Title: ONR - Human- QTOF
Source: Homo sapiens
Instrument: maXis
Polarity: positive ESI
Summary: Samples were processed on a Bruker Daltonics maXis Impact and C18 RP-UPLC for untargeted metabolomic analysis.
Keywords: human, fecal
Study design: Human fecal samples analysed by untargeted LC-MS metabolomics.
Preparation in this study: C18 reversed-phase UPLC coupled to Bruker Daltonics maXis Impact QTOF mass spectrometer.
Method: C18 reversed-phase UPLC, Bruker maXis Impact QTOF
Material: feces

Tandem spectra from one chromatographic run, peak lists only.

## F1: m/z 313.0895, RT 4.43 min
92.050:141, 99.046:72, 108.044:230, 141.053:51, 154.063:67, 155.070:38, 156.011:323, 156.077:1000, 157.013:37, 157.080:58, 158.007:57, 173.058:63, 205.097:39, 218.023:87, 230.076:39, 245.105:124, 311.085:188, 313.086:40

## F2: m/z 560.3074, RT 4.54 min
153.092:46, 220.935:53, 557.291:70, 560.310:1000

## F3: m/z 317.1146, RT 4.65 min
98.977:474, 107.049:1000, 116.986:140, 124.990:164, 133.067:89, 142.999:150, 158.997:444, 170.997:127, 177.007:103, 182.998:257, 185.039:89, 189.008:131, 201.007:406, 219.019:103, 231.021:180, 231.072:112, 249.028:137, 267.087:113

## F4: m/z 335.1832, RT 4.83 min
151.039:78, 333.207:53, 335.183:1000

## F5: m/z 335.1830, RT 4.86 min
335.184:1000

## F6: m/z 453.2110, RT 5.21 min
143.086:46, 153.024:46, 167.071:106, 171.042:52, 213.050:54, 219.141:53, 231.056:119, 245.066:67, 249.070:79, 263.079:47, 287.080:64, 301.096:50, 309.167:99, 310.177:50, 335.185:87, 450.254:56, 451.268:644, 453.210:1000

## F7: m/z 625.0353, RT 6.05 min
331.955:11, 351.958:11, 393.971:25, 413.977:18, 415.973:15, 455.989:23, 475.993:22, 477.989:43, 540.006:112, 541.009:15, 558.017:37, 622.029:1000, 623.032:174

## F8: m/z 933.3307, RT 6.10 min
933.333:1000

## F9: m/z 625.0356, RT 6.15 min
331.954:13, 351.960:10, 393.970:25, 413.976:16, 415.974:16, 455.987:24, 475.994:21, 477.989:44, 540.007:114, 541.009:16, 558.017:36, 622.029:1000, 623.032:169

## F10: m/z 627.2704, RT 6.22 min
227.123:42, 263.079:35, 287.948:27, 289.946:28, 373.966:28, 439.170:29, 439.227:26, 458.017:27, 479.995:46, 542.011:136, 543.016:35, 560.013:38, 623.033:62, 624.033:1000, 624.301:45, 625.035:142, 625.312:61, 627.273:68

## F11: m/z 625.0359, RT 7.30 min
331.955:13, 393.972:24, 413.977:15, 415.973:17, 455.988:20, 475.993:23, 477.989:40, 540.007:113, 541.011:17, 558.017:33, 622.029:1000, 623.032:169

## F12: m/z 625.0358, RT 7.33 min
331.953:13, 351.961:10, 393.970:28, 413.977:16, 415.973:15, 455.987:22, 475.994:30, 477.989:45, 540.005:117, 541.009:15, 558.017:35, 622.028:1000, 623.031:178

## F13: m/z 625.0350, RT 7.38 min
331.954:14, 351.959:10, 393.971:25, 413.976:16, 415.973:17, 455.989:20, 475.994:26, 477.989:42, 540.006:107, 541.008:14, 558.015:34, 622.028:1000, 623.032:165, 625.033:23

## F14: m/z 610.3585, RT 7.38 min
121.064:23, 133.086:19, 195.063:16, 199.091:14, 200.954:23, 407.205:24, 451.226:15, 495.269:20, 565.995:22, 566.676:21, 581.991:15, 608.014:40, 608.367:37, 608.692:28, 610.356:1000

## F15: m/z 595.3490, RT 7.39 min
124.081:19, 133.085:20, 144.076:22, 227.129:16, 251.081:13, 271.156:12, 320.883:12, 407.203:22, 451.235:14, 551.320:35, 567.302:12, 569.323:12, 592.408:23, 593.341:52, 593.677:21, 595.346:1000

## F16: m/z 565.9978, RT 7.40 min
89.059:38, 133.085:35, 147.085:21, 155.064:16, 177.113:38, 184.169:16, 379.214:19, 393.220:16, 407.000:17, 451.226:38, 521.965:31, 537.297:16, 563.351:56, 563.989:158, 564.319:89, 565.996:1000

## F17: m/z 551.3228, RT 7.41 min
97.065:17, 121.064:18, 133.086:44, 146.092:17, 193.122:20, 271.156:21, 375.197:20, 439.233:18, 449.229:18, 451.232:25, 548.349:44, 549.313:40, 549.651:114, 551.320:1000

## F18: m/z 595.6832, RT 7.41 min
133.086:51, 251.083:26, 551.320:42, 551.658:44, 553.299:26, 593.334:75, 593.669:57, 594.012:36, 595.682:1000

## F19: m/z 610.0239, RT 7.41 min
93.956:49, 133.085:38, 177.107:39, 200.952:60, 247.206:64, 339.187:39, 566.003:93, 566.332:89, 607.339:43, 607.389:39, 608.011:38, 608.355:99, 610.023:1000

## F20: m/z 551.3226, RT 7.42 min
89.060:54, 133.085:48, 158.960:23, 177.112:23, 199.099:26, 375.196:23, 451.232:27, 463.253:23, 485.260:37, 549.316:99, 549.360:46, 549.654:30, 551.321:1000

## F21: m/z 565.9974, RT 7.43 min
89.060:62, 149.096:41, 226.902:41, 495.276:44, 563.298:50, 563.357:100, 563.413:59, 563.986:46, 564.326:62, 565.996:1000

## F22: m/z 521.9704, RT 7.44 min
81.071:49, 124.077:71, 165.093:78, 463.257:52, 519.297:109, 519.957:67, 520.301:80, 521.971:1000

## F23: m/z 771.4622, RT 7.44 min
89.061:14, 121.063:14, 125.093:17, 133.087:30, 177.114:33, 184.073:106, 185.080:23, 227.203:68, 266.283:14, 407.203:16, 468.321:17, 508.506:17, 641.279:16, 705.434:20, 705.920:26, 768.432:26, 769.367:17, 771.459:1000

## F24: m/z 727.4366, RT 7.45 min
89.061:16, 121.064:12, 133.086:18, 155.099:10, 175.097:11, 177.112:21, 227.128:14, 227.200:69, 228.200:17, 291.229:12, 561.284:10, 661.401:17, 724.415:11, 724.940:15, 725.382:14, 725.425:14, 727.434:1000

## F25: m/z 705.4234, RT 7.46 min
89.060:19, 102.066:9, 109.101:9, 133.086:43, 177.112:20, 188.103:16, 227.200:27, 248.212:11, 291.178:10, 537.291:16, 566.551:75, 567.549:19, 644.004:26, 657.375:9, 662.362:14, 703.423:14, 703.499:14, 705.423:1000

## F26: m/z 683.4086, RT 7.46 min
97.102:10, 121.063:13, 124.083:12, 133.086:26, 144.079:11, 164.009:12, 193.125:11, 227.125:9, 227.201:59, 680.413:24, 680.458:10, 680.907:10, 681.419:20, 683.408:1000

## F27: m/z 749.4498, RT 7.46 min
89.060:22, 126.024:22, 133.089:33, 184.074:69, 227.198:50, 228.205:33, 247.204:20, 291.243:22, 683.908:21, 684.416:24, 746.440:22, 747.480:28, 749.449:1000

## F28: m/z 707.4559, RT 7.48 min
124.081:7, 243.004:7, 340.327:8, 507.273:6, 566.549:48, 567.547:12, 606.556:7, 639.367:7, 644.005:9, 662.887:5, 692.565:6, 693.565:6, 704.498:5, 705.421:424, 705.795:9, 705.923:346, 707.455:1000

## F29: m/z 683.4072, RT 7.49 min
133.084:53, 227.200:164, 523.472:16, 617.355:17, 680.396:29, 680.896:19, 681.425:46, 683.406:1000

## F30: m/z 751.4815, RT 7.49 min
683.427:12, 749.448:240, 749.947:204, 751.481:1000

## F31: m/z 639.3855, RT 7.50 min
89.058:27, 133.087:29, 227.200:213, 228.203:25, 636.442:26, 636.942:33, 637.355:37, 639.382:1000

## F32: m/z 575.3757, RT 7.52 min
151.077:5, 301.142:10, 304.909:5, 334.242:24, 352.250:6, 375.201:6, 572.035:6, 573.342:106, 573.845:63, 575.376:1000

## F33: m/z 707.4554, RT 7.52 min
386.195:26, 566.553:151, 567.551:45, 692.552:25, 705.420:420, 705.920:300, 707.456:1000

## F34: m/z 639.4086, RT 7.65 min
636.394:49, 636.451:113, 636.950:110, 637.404:81, 639.407:1000

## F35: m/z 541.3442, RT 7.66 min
142.026:115, 539.325:63, 541.346:1000

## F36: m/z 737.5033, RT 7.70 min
339.268:24, 464.286:54, 734.443:74, 734.946:85, 735.437:39, 735.466:54, 737.504:1000

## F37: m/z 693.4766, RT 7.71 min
549.487:28, 552.538:30, 690.400:27, 690.920:57, 691.425:56, 693.476:1000

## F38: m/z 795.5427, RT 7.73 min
184.074:133, 294.282:29, 308.298:23, 312.294:37, 326.306:123, 521.512:21, 536.504:375, 537.504:103, 538.519:738, 539.525:235, 540.535:55, 792.478:23, 795.543:1000

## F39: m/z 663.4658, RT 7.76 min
81.068:16, 109.101:15, 137.137:24, 176.107:13, 225.220:15, 268.263:24, 285.244:14, 522.524:120, 523.471:224, 523.533:75, 524.475:69, 663.465:1000

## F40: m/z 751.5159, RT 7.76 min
109.100:16, 552.536:13, 749.391:27, 751.518:1000

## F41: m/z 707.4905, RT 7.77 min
133.101:13, 340.320:20, 369.149:16, 385.173:14, 564.534:13, 566.549:140, 567.556:75, 568.561:13, 692.556:29, 693.564:20, 705.421:21, 705.498:18, 705.924:13, 707.492:1000

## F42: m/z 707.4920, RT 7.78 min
243.004:16, 267.124:13, 340.320:13, 566.496:12, 566.551:131, 567.548:48, 692.564:43, 704.478:12, 705.434:31, 707.492:1000

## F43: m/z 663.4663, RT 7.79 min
81.067:12, 85.101:13, 109.100:14, 123.116:14, 184.066:10, 207.215:15, 227.126:10, 268.271:11, 299.258:14, 522.528:83, 523.469:157, 524.476:51, 622.032:16, 660.377:11, 661.392:15, 663.465:1000

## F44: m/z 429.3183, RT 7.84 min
90.978:64, 311.291:162, 427.214:56, 429.317:1000

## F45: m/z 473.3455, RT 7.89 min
473.290:41, 473.346:1000

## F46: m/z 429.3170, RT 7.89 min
311.297:104, 312.296:29, 343.229:25, 429.319:1000

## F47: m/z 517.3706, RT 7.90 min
517.314:66, 517.371:1000

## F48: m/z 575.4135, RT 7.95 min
137.058:32, 215.130:56, 283.263:39, 334.242:146, 352.256:59, 573.341:64, 575.413:1000

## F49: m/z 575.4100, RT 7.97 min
334.240:135, 352.250:123, 573.362:100, 575.413:1000

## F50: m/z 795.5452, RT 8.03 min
146.981:42, 184.071:245, 326.308:71, 520.509:40, 536.506:200, 537.509:92, 538.518:635, 539.520:326, 540.522:65, 609.325:28, 735.531:38, 792.509:35, 793.474:46, 795.545:1000

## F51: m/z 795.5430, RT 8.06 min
184.073:236, 283.025:41, 284.294:62, 326.305:105, 536.501:357, 537.510:132, 538.521:1000, 539.522:301, 540.526:79, 793.464:94, 795.545:740

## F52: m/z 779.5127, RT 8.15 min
126.025:26, 148.009:24, 184.075:95, 185.077:28, 341.309:26, 462.268:40, 486.255:24, 591.572:43, 592.586:25, 776.480:39, 777.475:31, 779.514:1000

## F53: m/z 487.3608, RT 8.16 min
263.047:169, 264.050:25, 281.056:8, 305.161:14, 319.110:273, 320.113:77, 321.122:8, 337.115:9, 375.172:358, 376.175:100, 377.177:16, 394.182:7, 431.234:51, 432.238:15, 485.327:5, 487.361:1000

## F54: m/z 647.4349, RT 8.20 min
299.257:25, 531.262:18, 644.006:16, 645.408:20, 647.435:1000

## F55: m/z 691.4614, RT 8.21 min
184.072:31, 195.004:53, 309.278:29, 516.470:28, 549.487:61, 550.491:50, 552.534:86, 634.438:31, 688.485:29, 689.422:24, 691.460:1000

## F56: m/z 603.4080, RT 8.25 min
227.131:25, 273.181:52, 283.263:52, 311.293:25, 601.371:29, 603.408:1000

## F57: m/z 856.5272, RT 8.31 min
184.073:55, 286.991:568, 305.001:104, 588.283:65, 853.527:73, 853.594:78, 854.514:127, 856.527:1000

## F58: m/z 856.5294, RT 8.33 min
133.103:52, 184.073:76, 286.993:855, 287.992:119, 288.997:47, 408.225:81, 519.256:59, 670.614:51, 794.600:53, 853.530:74, 853.591:227, 853.673:134, 854.515:160, 854.605:144, 856.531:1000

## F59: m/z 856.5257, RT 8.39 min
286.990:560, 287.998:50, 304.994:45, 311.299:63, 408.218:47, 670.609:55, 671.602:51, 794.595:58, 853.583:117, 853.689:59, 854.513:95, 854.579:76, 856.529:1000

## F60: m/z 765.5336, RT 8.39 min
126.021:158, 135.115:86, 184.073:611, 185.078:98, 215.176:75, 302.138:65, 323.276:105, 339.268:87, 341.282:198, 382.201:57, 464.283:506, 465.284:165, 466.299:730, 467.303:272, 508.506:57, 762.610:75, 763.617:60, 765.529:1000
